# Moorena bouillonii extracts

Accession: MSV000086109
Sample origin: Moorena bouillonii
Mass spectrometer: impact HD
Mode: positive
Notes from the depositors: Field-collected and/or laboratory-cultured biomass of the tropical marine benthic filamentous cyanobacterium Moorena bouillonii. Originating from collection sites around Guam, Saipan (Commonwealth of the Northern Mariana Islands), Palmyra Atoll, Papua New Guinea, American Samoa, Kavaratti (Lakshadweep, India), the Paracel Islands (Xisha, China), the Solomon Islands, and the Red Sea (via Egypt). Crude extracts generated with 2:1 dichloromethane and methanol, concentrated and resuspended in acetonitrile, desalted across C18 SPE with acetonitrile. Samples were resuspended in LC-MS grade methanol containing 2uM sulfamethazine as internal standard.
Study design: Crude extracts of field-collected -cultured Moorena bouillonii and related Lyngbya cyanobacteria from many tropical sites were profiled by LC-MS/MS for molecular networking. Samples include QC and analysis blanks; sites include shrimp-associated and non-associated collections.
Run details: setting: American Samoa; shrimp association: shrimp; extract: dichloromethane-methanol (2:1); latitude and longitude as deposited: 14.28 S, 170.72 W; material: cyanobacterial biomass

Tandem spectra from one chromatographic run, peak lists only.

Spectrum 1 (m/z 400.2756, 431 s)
400.2753 ... 10000
109.0375 ... 2400
97.0345 ... 1041
398.3414 ... 905
397.3401 ... 826
95.0551 ... 764
91.0242 ... 356
135.0923 ... 323
81.0378 ... 302
123.0562 ... 250
173.1130 ... 209
398.2594 ... 207
159.0948 ... 204
82.0414 ... 201
119.0572 ... 198
151.0890 ... 198
145.0813 ... 190
381.3359 ... 185

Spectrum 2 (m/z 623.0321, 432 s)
623.0322 ... 10000
540.0040 ... 8879
477.9855 ... 3577
558.0148 ... 2882
475.9905 ... 2187
393.9651 ... 2171
455.9830 ... 1823
415.9669 ... 1386
413.9704 ... 1321
331.9452 ... 1067
541.0077 ... 1017
351.9512 ... 767
289.9311 ... 624
457.9794 ... 613
290.9153 ... 479
291.9258 ... 444
353.9469 ... 438
329.9485 ... 411

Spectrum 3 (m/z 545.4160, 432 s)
191.0849 ... 10000
192.0881 ... 1189
545.4155 ... 1082
267.1079 ... 407
223.1136 ... 294
209.0973 ... 208

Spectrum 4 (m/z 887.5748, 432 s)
591.2591 ... 10000
609.2717 ... 4917
592.2642 ... 4614
887.5728 ... 2072
610.2750 ... 1810
608.2607 ... 1486
593.2643 ... 980
531.2401 ... 968
549.2507 ... 905
869.5645 ... 859
559.2346 ... 829
870.5616 ... 537
611.2740 ... 526
550.2529 ... 487
590.2549 ... 444
871.5611 ... 331
532.2383 ... 321
560.2367 ... 302

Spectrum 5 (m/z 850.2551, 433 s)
355.0607 ... 10000
356.0627 ... 4087
371.0916 ... 3682
359.0194 ... 3462
299.0509 ... 2844
429.0837 ... 2644
223.0462 ... 2272
372.0927 ... 1765
357.0610 ... 1726
284.9980 ... 1531
281.0382 ... 1179
360.0230 ... 1046
225.0265 ... 1017
297.0697 ... 999
341.0067 ... 986
445.1147 ... 955
300.0531 ... 909
266.9854 ... 832

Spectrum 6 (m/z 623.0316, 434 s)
623.0314 ... 10000
540.0042 ... 9117
477.9859 ... 3348
558.0165 ... 2533
475.9887 ... 1807
393.9637 ... 1756
455.9820 ... 1637
413.9705 ... 1299
415.9665 ... 1262
331.9444 ... 994
541.0071 ... 964
351.9507 ... 717
457.9796 ... 517
289.9305 ... 495
353.9466 ... 456
269.9234 ... 428
373.9561 ... 425
395.9605 ... 363

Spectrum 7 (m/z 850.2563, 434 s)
355.0606 ... 10000
359.0202 ... 3958
371.0932 ... 3748
356.0627 ... 3511
299.0501 ... 2832
429.0822 ... 2717
284.9971 ... 2349
223.0471 ... 2274
357.0587 ... 2094
445.1167 ... 1385
281.0379 ... 1225
372.0927 ... 1176
297.0699 ... 1121
360.0197 ... 1081
430.0830 ... 1058
167.0341 ... 1024
300.0515 ... 932
341.0040 ... 880

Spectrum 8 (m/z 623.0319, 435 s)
623.0319 ... 10000
540.0038 ... 7946
477.9857 ... 2785
558.0145 ... 2605
393.9630 ... 1589
475.9899 ... 1562
455.9829 ... 1457
413.9709 ... 991
415.9660 ... 945
331.9432 ... 843
541.0058 ... 776
351.9507 ... 555
289.9305 ... 553
457.9784 ... 525

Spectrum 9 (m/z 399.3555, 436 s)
109.0357 ... 10000
97.0354 ... 6030
399.3537 ... 5566
123.0539 ... 2290
381.3400 ... 2179
95.0560 ... 1991
206.1012 ... 1449
255.1957 ... 1239
161.1089 ... 1228
199.1301 ... 1206
81.0389 ... 1194
177.1036 ... 1183
382.3471 ... 1151
149.1114 ... 1095
147.0903 ... 1073
177.1449 ... 1062
329.3085 ... 1006
213.1497 ... 829

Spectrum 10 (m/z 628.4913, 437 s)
374.2582 ... 10000
375.2622 ... 2537
116.0433 ... 1553
628.4977 ... 1204
376.2645 ... 409
98.0302 ... 377

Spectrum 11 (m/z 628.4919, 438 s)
374.2587 ... 10000
375.2617 ... 2423
116.0435 ... 1580
628.4929 ... 1097
98.0303 ... 407
376.2629 ... 318
120.0155 ... 207

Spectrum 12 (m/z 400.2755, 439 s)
400.2760 ... 10000
109.0372 ... 2361
97.0349 ... 1019
123.0534 ... 567
381.3451 ... 472
159.0941 ... 345
81.0380 ... 306
110.0384 ... 287
95.0539 ... 277
97.0723 ... 224
137.1095 ... 219
206.1009 ... 197
255.1989 ... 168

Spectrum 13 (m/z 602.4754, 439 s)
374.2587 ... 10000
375.2622 ... 2944
116.0433 ... 1997
599.4692 ... 1317
602.4744 ... 964
600.4828 ... 393
145.0780 ... 346
98.0307 ... 345
165.1065 ... 316
120.0154 ... 288
376.2692 ... 287
121.0743 ... 252
175.1263 ... 236
173.1133 ... 214
392.2708 ... 202

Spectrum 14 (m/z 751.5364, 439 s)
751.5355 ... 10000
495.2910 ... 1490
497.3076 ... 750
749.5471 ... 458
498.3080 ... 346
749.5102 ... 289
226.2065 ... 261
748.6989 ... 256
313.2643 ... 241
109.0744 ... 236
749.6839 ... 213
748.5717 ... 205
145.0255 ... 202
311.2465 ... 202
187.1297 ... 192
585.4560 ... 184
747.6951 ... 177
748.5264 ... 172

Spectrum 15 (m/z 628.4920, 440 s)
374.2587 ... 10000
375.2622 ... 2352
116.0434 ... 1492
628.4937 ... 1004
98.0307 ... 398
376.2635 ... 274
138.0276 ... 218

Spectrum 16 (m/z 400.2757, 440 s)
400.2752 ... 10000
109.0367 ... 1111
97.0338 ... 543
175.1286 ... 178
171.0979 ... 163

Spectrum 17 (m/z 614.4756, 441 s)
360.2428 ... 10000
361.2458 ... 2979
116.0435 ... 2135
98.0311 ... 988
614.4723 ... 731
123.0897 ... 653
95.0549 ... 649
109.0722 ... 573
138.0295 ... 559
149.1096 ... 534
121.0740 ... 481
362.1823 ... 406
611.4745 ... 398
189.1423 ... 383
378.2539 ... 358
109.0371 ... 345
362.2489 ... 339
147.0945 ... 327

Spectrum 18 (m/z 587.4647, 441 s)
587.4643 ... 10000
333.2299 ... 5479
584.4917 ... 2534
334.2338 ... 1267
558.0142 ... 1096
545.4155 ... 691
585.4968 ... 645
205.1411 ... 619
291.1817 ... 619
360.2438 ... 566
585.4473 ... 548
116.0440 ... 382
159.0950 ... 359
121.0747 ... 336
145.0769 ... 321
157.0789 ... 321
546.4219 ... 300
165.1051 ... 278

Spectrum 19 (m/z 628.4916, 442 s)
374.2586 ... 10000
375.2618 ... 2573
116.0432 ... 1715
628.4925 ... 1014
98.0305 ... 446
376.2654 ... 306
138.0284 ... 215

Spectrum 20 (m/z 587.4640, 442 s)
587.4630 ... 10000
333.2296 ... 5107
584.4935 ... 2375
334.2339 ... 1002
558.0155 ... 600
545.4136 ... 552
291.1784 ... 536
585.4893 ... 489
585.4543 ... 429
292.1833 ... 370
546.4183 ... 354
360.2418 ... 330
584.6127 ... 319
145.0760 ... 198
116.0422 ... 177
313.1525 ... 170
165.1053 ... 166
119.0576 ... 156

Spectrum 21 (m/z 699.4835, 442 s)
699.4826 ... 10000
613.4428 ... 2476
696.5928 ... 2294
697.5928 ... 1394
400.2758 ... 911
614.4471 ... 906
527.4099 ... 314
615.4581 ... 192
195.0443 ... 164
528.4119 ... 158
696.7335 ... 136
697.7472 ... 132
401.2755 ... 118
116.0431 ... 113
696.4725 ... 100
697.6954 ... 92
105.0401 ... 89
311.2821 ... 84

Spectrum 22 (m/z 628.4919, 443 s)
374.2587 ... 10000
375.2621 ... 2480
116.0434 ... 1768
628.4934 ... 843
98.0305 ... 506
376.2657 ... 303

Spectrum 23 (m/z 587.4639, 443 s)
587.4641 ... 10000
333.2305 ... 4648
584.4933 ... 2554
334.2325 ... 1177
545.4157 ... 834
291.1815 ... 705
585.4927 ... 671
558.0153 ... 301
584.6119 ... 268
546.4211 ... 217
583.4902 ... 157
585.4379 ... 157
335.2333 ... 144
292.1843 ... 126
157.0766 ... 100
105.0423 ... 99
309.1924 ... 99
585.6070 ... 99

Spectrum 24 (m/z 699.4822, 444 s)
699.4815 ... 10000
613.4415 ... 3181
696.5914 ... 2483
697.5958 ... 1321
614.4459 ... 1190
400.2784 ... 595
527.4072 ... 312
697.5416 ... 230
615.4487 ... 175
401.2787 ... 146
528.4141 ... 125
422.2465 ... 96
696.7394 ... 90
193.0643 ... 81
697.4634 ... 74
311.2795 ... 72
613.3549 ... 67
143.0623 ... 64

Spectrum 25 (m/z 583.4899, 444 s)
583.4895 ... 10000
333.2306 ... 3672
291.1816 ... 474
246.1368 ... 461
334.2364 ... 376
545.4186 ... 353
251.1839 ... 336
558.0209 ... 237
121.0740 ... 197
105.0418 ... 155
205.1407 ... 153
145.0775 ... 144
247.1341 ... 136
147.0941 ... 124
165.1031 ... 121
581.4621 ... 119
223.1308 ... 117
157.0761 ... 115

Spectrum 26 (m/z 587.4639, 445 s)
587.4634 ... 10000
333.2305 ... 5347
584.4935 ... 2749
334.2339 ... 1198
585.4970 ... 835
291.1804 ... 768
545.4145 ... 743
558.0144 ... 321
335.2401 ... 186
546.4178 ... 177
584.6074 ... 171
583.4888 ... 167
292.1848 ... 159
585.6185 ... 149
223.1299 ... 118
135.0928 ... 111

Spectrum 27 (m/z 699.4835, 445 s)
699.4824 ... 10000
696.5918 ... 3362
613.4444 ... 2932
697.5926 ... 2111
614.4488 ... 1196
400.2750 ... 1124
527.4070 ... 533
615.4525 ... 297
528.4080 ... 284
697.5012 ... 266
401.2813 ... 152
697.7384 ... 151
193.0626 ... 145
195.0461 ... 115
696.7357 ... 102
311.2824 ... 94
226.0792 ... 87
374.2618 ... 80

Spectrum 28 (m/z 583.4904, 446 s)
583.4894 ... 10000
333.2310 ... 3213
545.4166 ... 503
558.0140 ... 450
246.1341 ... 416
334.2341 ... 381
251.1862 ... 329
291.1811 ... 310
119.0584 ... 237
581.4628 ... 218
145.0767 ... 174
123.0900 ... 150
157.0803 ... 148
121.0754 ... 142
474.3018 ... 132
205.1421 ... 123
207.1553 ... 120
105.0426 ... 117

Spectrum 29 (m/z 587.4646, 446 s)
587.4636 ... 10000
333.2301 ... 5786
584.4934 ... 3494
334.2340 ... 1340
585.4944 ... 1116
291.1810 ... 1035
545.4185 ... 797
558.0182 ... 582
546.4192 ... 283
584.6103 ... 251
309.1937 ... 204
119.0587 ... 193
147.0936 ... 186
585.6216 ... 162
335.2394 ... 154
157.0773 ... 153
292.1844 ... 148
583.4915 ... 138

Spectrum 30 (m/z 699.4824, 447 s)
699.4817 ... 10000
696.5918 ... 6460
697.5961 ... 2896
613.4437 ... 2605
400.2768 ... 1611
614.4470 ... 909
401.2810 ... 602
527.4112 ... 424
615.4523 ... 241
528.4066 ... 238
311.2847 ... 170
697.4721 ... 159
696.7388 ... 157
195.0440 ... 144
697.7316 ... 140

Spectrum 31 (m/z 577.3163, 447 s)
577.3158 ... 10000
535.2693 ... 6641
536.2691 ... 2457
239.1334 ... 829
507.2699 ... 745
575.3019 ... 472
435.2467 ... 446
537.2769 ... 425
534.2565 ... 416
533.2529 ... 403
549.3192 ... 369
506.2268 ... 254
133.0586 ... 234
508.2737 ... 223
461.2325 ... 201
575.4665 ... 200
575.4151 ... 196
447.2111 ... 193

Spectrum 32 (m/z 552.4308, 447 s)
550.6257 ... 10000
119.0588 ... 9526
460.3653 ... 8887
133.0764 ... 6924
171.0952 ... 6758
147.0934 ... 6509
145.0771 ... 5991
173.1126 ... 4839
197.1135 ... 4832
157.0780 ... 4673
159.0950 ... 4604
107.0573 ... 4138
169.0801 ... 4041
161.1096 ... 4011
175.1274 ... 3928
121.0740 ... 3694
195.0983 ... 3589
209.1165 ... 3379

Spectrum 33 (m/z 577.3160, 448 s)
577.3170 ... 10000
535.2678 ... 6069
536.2736 ... 2776
507.2752 ... 899
537.2764 ... 501
534.2590 ... 489
435.2443 ... 472
533.2583 ... 439
575.4688 ... 439
239.1327 ... 391
575.2977 ... 356
447.2031 ... 351
133.0600 ... 288
549.3228 ... 287
575.4071 ... 287
462.2383 ... 283
461.2281 ... 273
506.2321 ... 256

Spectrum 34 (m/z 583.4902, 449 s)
583.4906 ... 10000
581.4748 ... 922
333.2316 ... 884
246.1331 ... 652
558.0147 ... 593
581.2794 ... 322
105.0407 ... 310
121.0755 ... 244
119.0596 ... 232
305.1581 ... 224
291.1811 ... 193
538.2750 ... 171
307.1753 ... 170
193.0644 ... 167
247.1302 ... 167
302.1634 ... 154
133.0768 ... 151
123.0891 ... 146

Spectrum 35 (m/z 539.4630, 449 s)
539.4626 ... 10000
537.4254 ... 1759
537.3361 ... 155
145.0788 ... 129
121.0745 ... 120
337.1587 ... 102
537.2543 ... 102
282.2688 ... 96
198.1108 ... 76
107.0536 ... 75
252.0961 ... 73
225.0273 ... 72
243.1063 ... 72

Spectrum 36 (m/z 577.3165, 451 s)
577.3163 ... 10000
535.2673 ... 6426
536.2705 ... 2401
507.2734 ... 614
575.4659 ... 499
537.2729 ... 469
508.2793 ... 375
533.2558 ... 365
447.2151 ... 342
435.2433 ... 317
534.2570 ... 262
575.3055 ... 238
549.3090 ... 202
461.2291 ... 198
575.4012 ... 168
517.2606 ... 166
574.5274 ... 163
462.2302 ... 162

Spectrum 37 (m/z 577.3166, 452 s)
577.3167 ... 10000
535.2678 ... 6050
536.2690 ... 2073
507.2787 ... 786
575.4642 ... 386
537.2738 ... 385
549.3217 ... 377
435.2479 ... 309
574.5284 ... 290
508.2706 ... 289
575.3088 ... 271
534.2614 ... 203
575.3774 ... 194
448.2201 ... 181
533.2529 ... 178
461.2330 ... 166
517.2551 ... 148
535.4134 ... 126

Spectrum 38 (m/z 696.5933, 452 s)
696.5919 ... 10000
400.2767 ... 3372
401.2791 ... 974
402.2789 ... 374
693.5192 ... 357
193.0663 ... 246
694.6498 ... 232
248.1844 ... 208
206.0973 ... 190
693.3625 ... 182
611.6496 ... 169
311.2844 ... 150
693.6270 ... 150
395.2572 ... 140
133.0791 ... 133
295.1455 ... 133
694.5562 ... 133
441.3445 ... 131

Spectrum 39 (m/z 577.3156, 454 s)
577.3158 ... 10000
535.2684 ... 6479
536.2703 ... 3064
575.4567 ... 856
507.2711 ... 703
537.2703 ... 556
435.2475 ... 407
534.2577 ... 370
533.2512 ... 332
461.2329 ... 304
549.3170 ... 287
447.2131 ... 284
575.3082 ... 272
574.4449 ... 235
508.2706 ... 201
462.2296 ... 199
550.3192 ... 195
269.1190 ... 193

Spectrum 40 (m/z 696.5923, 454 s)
696.5911 ... 10000
400.2753 ... 2068
401.2799 ... 726
190.8811 ... 287
693.5513 ... 280
694.5924 ... 171
416.2737 ... 170
268.2498 ... 154
193.0627 ... 146
694.4852 ... 139
311.2805 ... 132
191.0742 ... 125
207.0989 ... 122
117.0485 ... 116
637.4728 ... 116
694.7190 ... 114
693.6484 ... 106
417.2752 ... 104

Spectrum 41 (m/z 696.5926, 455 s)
696.5910 ... 10000
400.2749 ... 2395
401.2821 ... 771
268.2501 ... 442
693.5235 ... 274
311.2844 ... 186
441.3080 ... 135
193.0654 ... 134
694.5106 ... 130
375.2586 ... 126
135.0960 ... 125
638.4622 ... 120
402.2885 ... 117
693.6334 ... 114
400.2282 ... 108
417.2789 ... 105
206.0968 ... 97
693.4578 ... 97

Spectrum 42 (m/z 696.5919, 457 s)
696.5920 ... 10000
400.2771 ... 1888
401.2808 ... 530
268.2504 ... 296
193.0664 ... 213
693.5470 ... 165
206.0989 ... 128
694.5506 ... 109
325.1473 ... 95
694.4507 ... 92
109.0716 ... 88
416.2700 ... 88
311.2831 ... 84
419.2303 ... 81
637.4800 ... 81
417.2736 ... 80
477.2903 ... 80
269.2182 ... 76

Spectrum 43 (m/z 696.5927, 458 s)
696.5914 ... 10000
400.2765 ... 2363
401.2788 ... 903
268.2502 ... 248
193.0640 ... 205
693.5306 ... 160
311.2849 ... 158
637.4967 ... 143
206.0977 ... 135
694.6451 ... 124
402.2816 ... 119
693.6332 ... 105
694.5543 ... 100
248.1795 ... 94
105.0446 ... 85
461.2902 ... 84

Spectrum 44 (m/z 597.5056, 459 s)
597.5049 ... 10000
321.1572 ... 1477
302.1425 ... 483
210.1299 ... 402
322.1585 ... 350
208.0938 ... 302
595.4828 ... 202
595.3763 ... 174
595.2934 ... 156
303.1492 ... 141
105.0432 ... 124
594.4849 ... 119
209.0581 ... 114
211.1327 ... 97
594.2977 ... 96
595.2474 ... 77

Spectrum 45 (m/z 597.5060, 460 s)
597.5060 ... 10000
302.1411 ... 306
210.1299 ... 267
595.3792 ... 195
595.4874 ... 182
208.0934 ... 125
321.1572 ... 102
303.1479 ... 71
133.0602 ... 57
594.3082 ... 55
447.3449 ... 53

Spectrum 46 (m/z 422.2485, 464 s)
114.1005 ... 10000
422.2473 ... 1689
115.1029 ... 1317
166.1010 ... 854
184.1148 ... 781
160.1093 ... 683
193.0638 ... 567
85.0563 ... 530
419.3083 ... 530
419.2616 ... 457
420.2643 ... 451
100.0837 ... 427
378.2997 ... 415

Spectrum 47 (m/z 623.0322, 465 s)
623.0316 ... 10000
540.0037 ... 9545
477.9854 ... 3329
558.0139 ... 2802
393.9632 ... 2027
475.9905 ... 2025
455.9837 ... 1725
413.9701 ... 1474
415.9676 ... 1391
331.9430 ... 1193
541.0062 ... 1136
351.9506 ... 784
289.9307 ... 688
457.9747 ... 540
395.9599 ... 491
269.9239 ... 485
478.9827 ... 450
329.9457 ... 436

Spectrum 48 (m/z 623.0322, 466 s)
623.0314 ... 10000
540.0038 ... 9548
477.9842 ... 3554
558.0147 ... 3096
393.9642 ... 2270
475.9904 ... 1923
455.9836 ... 1613
413.9702 ... 1511
415.9643 ... 1325
331.9439 ... 1015
541.0069 ... 963
351.9509 ... 643
289.9310 ... 569
457.9779 ... 562
269.9230 ... 521
291.9251 ... 518
329.9477 ... 436
245.9215 ... 416

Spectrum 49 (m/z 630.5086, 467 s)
374.2587 ... 10000
375.2611 ... 2134
116.0436 ... 1353
630.5069 ... 1061
376.2649 ... 454
98.0290 ... 403
627.4904 ... 258
352.1658 ... 241

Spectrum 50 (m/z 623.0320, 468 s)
623.0317 ... 10000
540.0036 ... 9456
477.9856 ... 3456
558.0162 ... 2778
475.9903 ... 2284
393.9641 ... 2237
455.9826 ... 1776
415.9662 ... 1542
413.9725 ... 1364
331.9442 ... 1206
621.5315 ... 1067
541.0073 ... 1028
351.9503 ... 928
289.9302 ... 637
353.9468 ... 587
287.9326 ... 520
329.9493 ... 438
269.9258 ... 429

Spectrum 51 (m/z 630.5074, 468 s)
374.2587 ... 10000
375.2624 ... 2429
116.0435 ... 1225
630.5063 ... 818
376.2595 ... 277
352.1603 ... 228

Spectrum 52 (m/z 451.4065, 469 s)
451.4066 ... 10000
449.2008 ... 1176
420.3542 ... 404
237.0974 ... 308
223.0844 ... 293
449.2426 ... 275
366.3345 ... 264

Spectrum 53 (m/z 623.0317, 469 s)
623.0322 ... 10000
540.0040 ... 9192
477.9843 ... 3734
558.0157 ... 2739
393.9625 ... 2007
475.9886 ... 1969
455.9838 ... 1829
413.9715 ... 1403
415.9660 ... 1215
621.5073 ... 1172
331.9425 ... 1168
541.0064 ... 1012
351.9503 ... 899
289.9322 ... 701
353.9460 ... 584
478.9812 ... 477
457.9780 ... 469
395.9610 ... 445

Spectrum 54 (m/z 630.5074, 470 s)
374.2578 ... 10000
375.2625 ... 2585
630.5077 ... 1742
116.0437 ... 1708
98.0296 ... 357
352.1609 ... 339
376.2621 ... 280
120.0161 ... 243
479.2710 ... 238
352.2744 ... 234

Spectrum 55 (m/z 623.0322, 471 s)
623.0318 ... 10000
540.0043 ... 9724
477.9854 ... 4028
558.0164 ... 2741
475.9898 ... 2320
393.9640 ... 2275
455.9841 ... 2044
413.9702 ... 1764
621.5105 ... 1727
415.9659 ... 1520
331.9448 ... 1458
541.0062 ... 1102
351.9514 ... 873
290.9154 ... 716
289.9319 ... 712
353.9469 ... 682
457.9810 ... 679
269.9251 ... 539

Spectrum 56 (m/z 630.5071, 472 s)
374.2586 ... 10000
375.2612 ... 2834
116.0442 ... 1281
630.5054 ... 1068
98.0309 ... 757
349.1893 ... 721
352.1654 ... 691
355.0590 ... 464
239.0756 ... 427
117.0469 ... 398
138.0279 ... 316
479.2680 ... 282
627.5253 ... 247
628.5049 ... 241
352.2780 ... 233
376.2728 ... 214
627.4728 ... 206
223.0473 ... 200

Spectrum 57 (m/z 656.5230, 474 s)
374.2590 ... 10000
375.2606 ... 2335
653.5302 ... 1516
116.0442 ... 1164
654.6531 ... 1014
654.5353 ... 733
98.0299 ... 477
653.4752 ... 470
352.2768 ... 335
654.6016 ... 261
138.0276 ... 253
376.2628 ... 241
392.2733 ... 204

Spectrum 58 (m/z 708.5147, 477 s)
495.2623 ... 10000
607.3938 ... 9565
551.3277 ... 8921
663.4528 ... 4956
608.3931 ... 3445
664.4589 ... 2964
552.3286 ... 2852
496.2625 ... 2808
439.2002 ... 1992
705.5669 ... 1569
706.3628 ... 1439
706.5712 ... 1127
665.4625 ... 1042
609.4011 ... 909
553.3309 ... 539
497.2664 ... 530
411.1790 ... 450
398.2691 ... 410

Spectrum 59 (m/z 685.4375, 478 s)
685.4376 ... 10000
683.5473 ... 57

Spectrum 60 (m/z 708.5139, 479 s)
551.3266 ... 10000
495.2630 ... 9292
607.3908 ... 8447
663.4544 ... 6304
608.3954 ... 3774
664.4596 ... 3691
552.3300 ... 3628
496.2665 ... 2783
439.1969 ... 1595
706.3685 ... 1169
706.5721 ... 1110
705.5594 ... 1057
609.3956 ... 1022
665.4631 ... 786
553.3320 ... 760
708.5058 ... 480
497.2726 ... 477
639.4961 ... 453
